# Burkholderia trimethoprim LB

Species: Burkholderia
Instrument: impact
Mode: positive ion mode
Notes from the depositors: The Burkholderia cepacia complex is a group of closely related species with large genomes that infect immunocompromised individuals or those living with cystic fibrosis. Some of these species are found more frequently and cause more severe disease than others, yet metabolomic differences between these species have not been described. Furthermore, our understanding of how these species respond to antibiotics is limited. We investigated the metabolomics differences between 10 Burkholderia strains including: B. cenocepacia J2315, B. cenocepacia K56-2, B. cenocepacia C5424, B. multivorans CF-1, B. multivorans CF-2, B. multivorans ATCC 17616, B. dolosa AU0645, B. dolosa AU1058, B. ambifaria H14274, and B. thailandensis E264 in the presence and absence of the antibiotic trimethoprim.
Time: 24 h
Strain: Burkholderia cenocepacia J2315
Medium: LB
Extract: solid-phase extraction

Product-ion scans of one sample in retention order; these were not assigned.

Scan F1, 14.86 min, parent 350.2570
{"mz": [95.0853,112.9915,131.0010,149.0120,231.1427,239.2373,295.1943,313.2030,313.2741,350.2567],
 "h": [9,11,45,10,15,14,33,19,11,100]}

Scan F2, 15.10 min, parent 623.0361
{"mz": [331.9536,393.9695,455.9859,475.9930,477.9859,530.9462,540.0026,544.9636,558.0173,562.9144,577.9443,623.0306],
 "h": [23,30,17,18,31,23,62,27,24,16,65,100]}

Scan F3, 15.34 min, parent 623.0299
{"mz": [289.9429,331.9525,351.9611,373.9628,393.9702,413.9785,415.9714,455.9889,475.9939,477.9901,540.0071,558.0163,623.0304],
 "h": [18,33,17,12,31,23,25,23,29,33,84,36,100]}

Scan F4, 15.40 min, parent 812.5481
{"mz": [373.1833,462.3561,463.3593,543.3136,812.5480],
 "h": [17,24,5,14,100]}

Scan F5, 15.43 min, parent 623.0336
{"mz": [125.9910,269.9364,331.9542,351.9597,393.9699,413.9779,415.9733,455.9885,475.9952,477.9897,540.0070,558.0196,623.0310],
 "h": [16,17,16,19,30,24,20,33,28,35,77,25,100]}

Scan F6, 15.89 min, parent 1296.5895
{"mz": [637.3054,659.2873,660.2894,661.2933,977.4330,977.9373,978.4391,1294.1019,1296.5863],
 "h": [5,100,34,6,18,16,9,4,49]}

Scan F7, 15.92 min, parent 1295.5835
{"mz": [637.3049,659.2866,659.7892,660.2901,661.2921,977.4355,977.9374,978.4424,978.9419,1293.6147,1295.5862],
 "h": [7,100,4,39,7,22,24,13,7,5,65]}

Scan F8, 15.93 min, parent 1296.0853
{"mz": [659.2866,659.7903,660.2927,661.2936,977.4396,977.9363,978.4412,978.9442,1296.0894],
 "h": [100,3,35,6,14,11,9,4,30]}

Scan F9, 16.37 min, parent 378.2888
{"mz": [109.1010,112.0282,131.0019,223.0499,245.1603,267.2692,323.2260,324.2303,341.2367,341.3042,359.2463,378.2886],
 "h": [5,22,39,9,6,9,23,6,17,15,10,100]}

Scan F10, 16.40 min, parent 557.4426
{"mz": [85.1007,95.0853,97.1008,109.1015,112.0277,131.0009,149.0114,223.0488,245.1580,254.1630,323.2256,341.2362,359.2469,378.2885,378.7897,379.2900,415.2721,557.4415],
 "h": [8,7,4,4,31,10,4,23,57,10,19,14,8,100,41,11,21,78]}

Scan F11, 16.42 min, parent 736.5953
{"mz": [378.2884,378.7902,381.2970,382.3008,557.4415,557.9437,558.4456],
 "h": [23,11,100,18,13,9,4]}

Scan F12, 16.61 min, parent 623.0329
{"mz": [331.9541,393.9715,413.9751,455.9880,475.9924,477.9900,540.0059,558.0154,623.0320],
 "h": [29,26,21,31,30,34,75,35,100]}

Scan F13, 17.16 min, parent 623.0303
{"mz": [115.0866,289.9429,351.9603,393.9719,413.9767,415.9695,475.9929,477.9877,540.0059,558.0216,623.0331],
 "h": [36,21,23,35,28,22,33,54,92,32,100]}

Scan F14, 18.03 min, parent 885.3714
{"mz": [83.0491,91.0551,119.0856,120.0896,377.0538,455.1000,495.1308,649.2119,689.2448,767.2919,807.3192,885.3669],
 "h": [4,16,100,5,9,5,6,8,10,8,6,97]}

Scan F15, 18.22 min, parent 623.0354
{"mz": [147.0202,147.1171,159.0802,175.0150,205.0405,215.1432,223.0513,224.0549,241.0626,271.2048,279.1136,280.1187,297.1263,321.0283,331.9531,335.1790,393.9697,397.0607,453.1215,455.9862,475.9944,477.9904,509.1846,510.1847,540.0063,558.0178,565.2486,566.2498,621.3101,623.0313],
 "h": [5,7,6,6,7,17,100,11,15,14,41,12,9,6,7,12,8,9,15,7,9,8,17,7,18,8,24,9,70,22]}

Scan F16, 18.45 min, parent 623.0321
{"mz": [289.9434,290.9254,331.9547,351.9598,393.9716,413.9764,455.9850,475.9928,477.9909,540.0056,558.0165,623.0316],
 "h": [18,16,21,23,35,26,21,31,37,67,34,100]}

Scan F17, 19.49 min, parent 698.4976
{"mz": [91.0544,111.0449,119.0858,120.0898,129.0545,135.0801,653.4393,654.4443,698.4984],
 "h": [3,5,100,13,7,7,9,5,32]}

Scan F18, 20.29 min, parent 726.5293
{"mz": [111.0442,119.0856,120.0896,129.0544,135.0799,681.4714,682.4750,726.5294],
 "h": [4,100,9,7,6,7,6,24]}

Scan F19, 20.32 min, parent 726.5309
{"mz": [91.0552,111.0443,119.0854,120.0889,129.0548,135.0802,681.4690,682.4739,726.5278],
 "h": [3,5,100,10,7,5,9,6,32]}

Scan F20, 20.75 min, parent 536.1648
{"mz": [73.0471,147.0653,148.0652,149.0449,167.0551,207.0325,221.0842,223.0626,225.0418,239.0946,281.0508,282.0509,283.0467,299.0614,300.0619,301.0584,326.9666,327.9649,341.0189,344.9764,415.0382,503.1052,504.1064,505.1059,519.1371,520.1375,536.1643],
 "h": [30,51,7,43,11,12,15,6,8,9,100,25,10,77,16,5,15,5,6,13,10,28,12,7,19,9,17]}

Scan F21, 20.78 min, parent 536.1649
{"mz": [73.0467,147.0653,148.0660,149.0442,150.0457,167.0555,207.0311,221.0842,222.0839,223.0626,225.0421,239.0955,265.0190,266.9987,281.0502,282.0506,283.0467,299.0611,300.0616,301.0588,326.9652,327.9649,341.0163,344.9757,345.9766,359.0276,415.0362,416.0389,503.1054,504.1062,505.1081,519.1372,520.1383,521.1345,536.1636],
 "h": [32,54,8,44,5,7,8,14,4,6,10,6,5,3,100,26,12,76,17,8,14,5,5,11,4,5,8,4,28,12,7,19,7,4,20]}

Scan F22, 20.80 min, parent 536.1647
{"mz": [73.0469,147.0653,148.0663,149.0448,150.0457,167.0552,207.0317,221.0835,223.0646,225.0431,239.0952,265.0197,281.0510,282.0518,283.0480,299.0615,300.0624,301.0588,326.9655,327.9662,341.0188,344.9769,345.9778,359.0288,415.0365,416.0367,503.1075,504.1078,505.1072,519.1392,520.1384,521.1353,536.1651],
 "h": [31,56,7,44,7,8,9,14,7,10,6,6,100,26,10,68,17,7,15,4,7,13,4,4,8,4,24,11,7,19,7,5,17]}

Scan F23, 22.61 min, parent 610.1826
{"mz": [73.0465,74.0474,147.0648,148.0668,149.0441,167.0550,207.0311,221.0842,222.0839,239.0955,240.0942,266.9991,267.9996,281.0508,282.0510,283.0491,285.0087,286.0106,299.0615,300.0628,326.9644,344.9773,355.0697,356.0703,357.0681,400.9866,401.9831,418.9951,577.1260,610.1843],
 "h": [94,6,47,6,41,6,5,51,8,38,7,51,13,42,10,8,45,12,31,9,7,7,100,30,13,18,6,8,5,73]}

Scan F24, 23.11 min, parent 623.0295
{"mz": [331.9528,351.9578,393.9701,413.9769,415.9727,455.9843,475.9946,477.9878,540.0035,558.0190,623.0306],
 "h": [28,22,38,32,23,32,37,35,86,26,100]}

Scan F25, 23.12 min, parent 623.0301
{"mz": [125.9900,269.9354,289.9411,331.9503,351.9580,393.9680,413.9766,415.9738,455.9863,475.9926,477.9889,540.0073,558.0160,623.0326],
 "h": [13,11,14,23,14,30,22,15,20,27,37,79,21,100]}

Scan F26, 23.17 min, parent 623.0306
{"mz": [125.9917,269.9357,289.9444,331.9550,351.9609,393.9698,413.9766,415.9688,455.9867,475.9916,477.9885,540.0058,558.0187,623.0316],
 "h": [14,14,16,30,19,41,28,23,25,35,46,94,41,100]}

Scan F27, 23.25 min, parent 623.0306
{"mz": [125.9910,269.9363,289.9415,331.9518,351.9589,393.9699,413.9756,415.9731,455.9886,475.9953,477.9881,540.0068,558.0145,623.0331],
 "h": [13,16,14,24,19,42,36,19,34,35,42,84,29,100]}

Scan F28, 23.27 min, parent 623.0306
{"mz": [267.9413,289.9435,290.9277,331.9512,351.9601,393.9687,413.9755,415.9724,455.9880,475.9903,477.9873,540.0060,558.0171,623.0317],
 "h": [11,22,14,24,18,33,30,20,35,34,44,80,27,100]}

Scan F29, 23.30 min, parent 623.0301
{"mz": [125.9904,290.9243,331.9539,351.9612,393.9702,413.9769,415.9716,455.9855,457.9808,475.9939,477.9883,540.0056,558.0161,623.0308],
 "h": [12,15,16,16,38,27,26,23,12,32,44,84,24,100]}

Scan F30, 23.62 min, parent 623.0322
{"mz": [125.9904,269.9361,289.9426,329.9585,331.9544,351.9595,353.9549,393.9699,413.9759,415.9732,455.9871,475.9931,477.9885,540.0059,541.0052,558.0148,623.0313],
 "h": [9,9,15,9,18,12,11,33,18,23,28,30,32,68,13,26,100]}
